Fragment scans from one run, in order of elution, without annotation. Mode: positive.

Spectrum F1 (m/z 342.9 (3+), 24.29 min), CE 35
116.0,4
211.1,2
230.0,3
295.5,2
387.9,6
445.4,6
446.0,3
447.6,23
456.5,100
457.4,2

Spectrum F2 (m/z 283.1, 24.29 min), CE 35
182.1,78
237.2,38
247.2,3
265.1,100

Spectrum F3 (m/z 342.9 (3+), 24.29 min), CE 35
116.0,5
210.9,2
230.1,5
298.9,2
327.8,3
388.1,7
445.6,15
447.6,42
448.5,13
456.3,100
457.0,79
677.6,2
774.6,3

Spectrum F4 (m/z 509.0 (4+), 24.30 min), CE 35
232.1,10
591.5,7
595.2,11
595.9,29
601.4,100
602.3,7
635.7,8
837.3,9
1931.9,11
1933.7,16
1948.1,9
1966.6,7
1975.1,16
1977.3,7
1978.8,7
1982.7,14
1984.1,43
1986.6,55

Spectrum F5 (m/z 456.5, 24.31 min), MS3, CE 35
235.2,5
330.3,2
379.0,3
388.0,25
399.8,2
434.1,2
438.9,6
439.5,3
442.3,2
447.6,100
448.4,4

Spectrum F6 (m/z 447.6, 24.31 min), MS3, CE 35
112.0,2
314.2,2
330.4,10
331.3,3
344.3,3
362.3,4
362.9,2
379.3,5
392.1,6
418.4,2
424.5,5
425.4,9
430.1,7
433.6,15
438.7,100
439.5,60

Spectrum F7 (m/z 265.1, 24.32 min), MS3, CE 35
95.2,7
111.1,6
112.8,4
132.0,2
176.8,6
182.0,74
191.2,29
219.0,86
220.1,5
222.3,41
237.2,100
246.8,31
247.4,13

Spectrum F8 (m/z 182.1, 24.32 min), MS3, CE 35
136.1,18
165.0,100

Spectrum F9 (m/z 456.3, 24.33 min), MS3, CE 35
235.0,4
387.8,10
388.5,7
434.0,3
438.7,13
439.4,3
442.3,3
447.5,100
448.5,3

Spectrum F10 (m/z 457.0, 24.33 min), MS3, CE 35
235.3,5
379.3,3
388.0,18
433.8,3
438.7,12
439.9,3
442.6,4
447.6,100
448.4,14

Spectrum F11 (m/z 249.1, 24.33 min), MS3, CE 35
120.0,100
130.0,4

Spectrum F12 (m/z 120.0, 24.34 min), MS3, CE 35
92.9,100

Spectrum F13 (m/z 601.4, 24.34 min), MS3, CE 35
217.1,12
245.2,6
335.8,5
470.5,6
487.0,8
488.5,13
523.2,5
530.2,12
545.5,5
569.2,12
577.7,18
580.6,5
583.6,20
584.5,8
586.2,10
587.8,3
589.5,100

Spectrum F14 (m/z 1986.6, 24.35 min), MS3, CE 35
1855.3,36
1881.8,68
1891.8,88
1917.5,26
1932.7,13
1934.1,17
1934.8,36
1940.2,16
1945.9,21
1947.5,39
1949.4,38
1951.1,26
1958.9,17
1960.5,27
1962.5,100
1967.3,12
1971.7,28
1976.5,14

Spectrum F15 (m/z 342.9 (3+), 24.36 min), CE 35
116.0,4
387.9,4
445.5,7
447.6,23
448.4,3
456.6,100
774.3,2

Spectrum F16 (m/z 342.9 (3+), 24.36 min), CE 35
115.9,3
388.1,3
442.7,2
445.6,7
447.6,21
448.5,4
456.5,100
457.4,10
677.6,2
774.6,4

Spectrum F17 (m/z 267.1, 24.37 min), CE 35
119.9,16
249.0,100
257.8,4

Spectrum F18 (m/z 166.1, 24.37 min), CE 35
119.9,100
148.9,10

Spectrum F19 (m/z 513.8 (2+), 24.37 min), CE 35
330.5,3
387.9,7
414.3,2
438.5,3
442.4,5
445.4,26
447.5,50
456.5,79
469.5,4
491.0,6
495.5,3
505.1,100
619.0,3
774.8,8
775.7,3
792.3,8
793.8,4
889.6,7

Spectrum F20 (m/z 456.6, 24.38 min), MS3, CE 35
235.1,2
379.1,3
388.0,20
433.8,5
438.7,7
442.5,2
447.5,100
448.3,6

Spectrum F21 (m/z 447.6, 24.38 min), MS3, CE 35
235.0,3
298.2,3
330.3,14
362.3,7
379.3,4
379.9,5
417.1,3
424.8,11
425.5,4
433.6,16
438.8,100
439.4,27

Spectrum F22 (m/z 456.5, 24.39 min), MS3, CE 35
235.1,4
388.1,15
434.0,2
438.6,4
439.3,5
447.6,100
448.4,9

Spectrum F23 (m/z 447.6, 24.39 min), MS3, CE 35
307.2,2
330.2,15
353.8,4
363.0,2
379.3,5
392.2,11
424.6,3
433.6,11
434.3,2
438.8,100
439.5,38

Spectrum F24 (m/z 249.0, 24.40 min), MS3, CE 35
120.0,100
130.0,8
221.1,7

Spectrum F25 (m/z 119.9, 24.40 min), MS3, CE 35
92.7,100
101.6,77

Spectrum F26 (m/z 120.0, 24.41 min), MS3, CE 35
92.8,24
102.8,100

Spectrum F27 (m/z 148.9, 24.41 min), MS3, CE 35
130.9,100

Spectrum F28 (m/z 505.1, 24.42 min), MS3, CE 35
330.4,5
355.3,3
438.4,21
447.3,100
448.0,76
456.2,7
495.6,7
496.7,12

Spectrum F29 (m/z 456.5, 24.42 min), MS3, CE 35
235.3,4
330.1,3
388.0,12
391.7,6
419.3,3
433.4,3
438.8,4
439.5,5
442.6,4
447.4,100
448.2,3

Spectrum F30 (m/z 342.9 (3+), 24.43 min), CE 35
116.0,3
298.5,4
327.8,3
387.8,4
445.4,7
447.6,30
448.5,2
456.5,100
774.6,2

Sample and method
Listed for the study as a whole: food metagenome, blank sample
Instrument: LTQ-FT (Thermo Fisher Scientific)
This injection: organism: food metagenome; food: Pork hum
Project: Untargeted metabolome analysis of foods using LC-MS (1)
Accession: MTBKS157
